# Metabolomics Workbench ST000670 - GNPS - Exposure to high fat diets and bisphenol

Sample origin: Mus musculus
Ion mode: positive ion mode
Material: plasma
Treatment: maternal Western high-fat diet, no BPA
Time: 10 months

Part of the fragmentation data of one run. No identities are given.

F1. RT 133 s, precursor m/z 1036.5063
strong (>30%): 531.2736 548.2999 760.5784 1036.5114
medium (5-30%): 547.3408 716.5522
weak (<5%): 119.0855 397.2015 548.3589

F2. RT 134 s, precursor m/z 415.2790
strong (>30%): 399.3079
medium (5-30%): 313.2046 331.2153 415.2821
weak (<5%): 373.2241

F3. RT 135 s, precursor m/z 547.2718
strong (>30%): 184.0738 342.3087 488.2838
medium (5-30%): 146.9814 341.3044 487.2804 524.3703 547.2676

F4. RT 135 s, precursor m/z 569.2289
strong (>30%): 547.3565 569.2301
medium (5-30%): 342.3075 488.2839
weak (<5%): 146.9819 341.3034 487.2783

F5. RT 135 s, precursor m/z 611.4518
strong (>30%): 569.2296
medium (5-30%): 313.2045 331.2144 488.2817 547.3563 551.4353
weak (<5%): 524.3726

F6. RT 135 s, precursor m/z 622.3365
strong (>30%): 616.1772
medium (5-30%): 557.1630 622.3397
weak (<5%): 569.2289

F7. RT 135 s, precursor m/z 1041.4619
strong (>30%): 553.2578 616.1785 622.3372
medium (5-30%): 506.2898 510.3516 546.3637 557.1644 562.3194 622.3920 676.2404 1041.4623
weak (<5%): 511.3636 569.2358

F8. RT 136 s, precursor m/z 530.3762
strong (>30%): 471.3034 530.3773
medium (5-30%): 151.0956 274.2740 333.3003 341.3041 350.3253
weak (<5%): 347.3123 347.3342

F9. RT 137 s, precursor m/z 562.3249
strong (>30%): 341.3057 487.2796 546.3535 562.3274
medium (5-30%): 146.9812 503.2529
weak (<5%): 162.9554

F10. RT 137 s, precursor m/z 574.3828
strong (>30%): 562.3265 574.3844
medium (5-30%): 184.0727 341.3057 487.2789 503.2537 546.3522

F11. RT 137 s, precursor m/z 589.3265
strong (>30%): 589.3270
medium (5-30%): 59.0621 562.3270 574.3870
weak (<5%): 184.0721 341.3082 487.2762 503.2554 546.3511 556.3735 587.4354 587.4687

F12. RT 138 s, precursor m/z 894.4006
strong (>30%): 656.1688 672.5266 894.4000
medium (5-30%): 459.2789 594.1703 638.1583 672.4205
weak (<5%): 489.3542 613.3483

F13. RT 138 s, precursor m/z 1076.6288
strong (>30%): 546.3522 1069.7170
medium (5-30%): 487.2811 1047.7362 1076.6222

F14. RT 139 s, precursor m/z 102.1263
strong (>30%): 60.0463 102.1281
medium (5-30%): 60.0823

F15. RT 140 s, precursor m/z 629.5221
strong (>30%): 133.0856 371.2273 415.2539 416.2575 584.4720
medium (5-30%): 89.0602 134.0891 177.1114 178.1152 221.1384 488.2838 547.3577 612.4761 627.4900

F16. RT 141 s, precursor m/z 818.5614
strong (>30%): 629.5038 818.5598
medium (5-30%): 415.2546 416.2593
weak (<5%): 546.3550 562.3157

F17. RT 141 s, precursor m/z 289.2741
strong (>30%): 89.0618 107.0692
medium (5-30%): 135.1129 137.1359 149.0977

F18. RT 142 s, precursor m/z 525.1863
strong (>30%): 184.0729 185.0759 507.3640
medium (5-30%): 104.1076 105.1105 124.9993 342.3082
weak (<5%): 86.0973

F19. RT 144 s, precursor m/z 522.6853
strong (>30%): 184.0732 341.3057 482.3255
medium (5-30%): 104.1071 235.1494 331.1451 464.3154 482.3630 482.3981 504.3430
weak (<5%): 220.1251 283.1784

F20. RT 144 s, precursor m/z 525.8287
strong (>30%): 184.0739
medium (5-30%): 104.1079 124.9999 185.0765 506.3614 507.3653 508.3686
weak (<5%): 105.1106 341.3057

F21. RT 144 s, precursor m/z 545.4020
strong (>30%): 525.3737 545.4033
medium (5-30%): 184.0735 185.0765 487.2813 507.3638 526.3769
weak (<5%): 125.0000 186.0778 342.3065 508.3684

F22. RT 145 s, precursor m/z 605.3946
strong (>30%): 524.3723
medium (5-30%): 184.0733 506.3613 582.4253

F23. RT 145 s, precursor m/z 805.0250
strong (>30%): 605.4027 805.0304
medium (5-30%): 104.1075 506.3644 524.3730 543.3467
weak (<5%): 543.8450 545.3488 550.8353 562.3230

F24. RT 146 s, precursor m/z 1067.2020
strong (>30%): 805.0305 1067.2164
medium (5-30%): 805.5307
weak (<5%): 543.3462

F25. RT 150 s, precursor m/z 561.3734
strong (>30%): 561.3765
medium (5-30%): 283.1742 496.3391 496.4207
weak (<5%): 133.0847 177.1130 184.0720 239.1484 479.3926 503.2514

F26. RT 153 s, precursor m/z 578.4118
strong (>30%): 522.3545 533.2786 562.3253 578.4156
medium (5-30%): 119.0852 184.0714 503.2507 504.3461
weak (<5%): 120.0882 520.3391 532.2750

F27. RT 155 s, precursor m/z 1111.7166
strong (>30%): 525.1794 546.3521 581.2412 637.3044
medium (5-30%): 337.0231 393.0853 469.1164 1111.7061

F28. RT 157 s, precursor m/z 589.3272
strong (>30%): 219.1744 583.3849 589.3277
medium (5-30%): 59.0617 583.2476
weak (<5%): 203.1414

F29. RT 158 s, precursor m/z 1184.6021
strong (>30%): 531.2755 1184.6025
medium (5-30%): 548.3018 695.3600
weak (<5%): 397.2011 637.3047

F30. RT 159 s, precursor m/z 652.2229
strong (>30%): 531.2731
medium (5-30%): 184.0709 263.1266 397.2029 411.1792 576.3313 576.4033 635.2902
weak (<5%): 411.2017
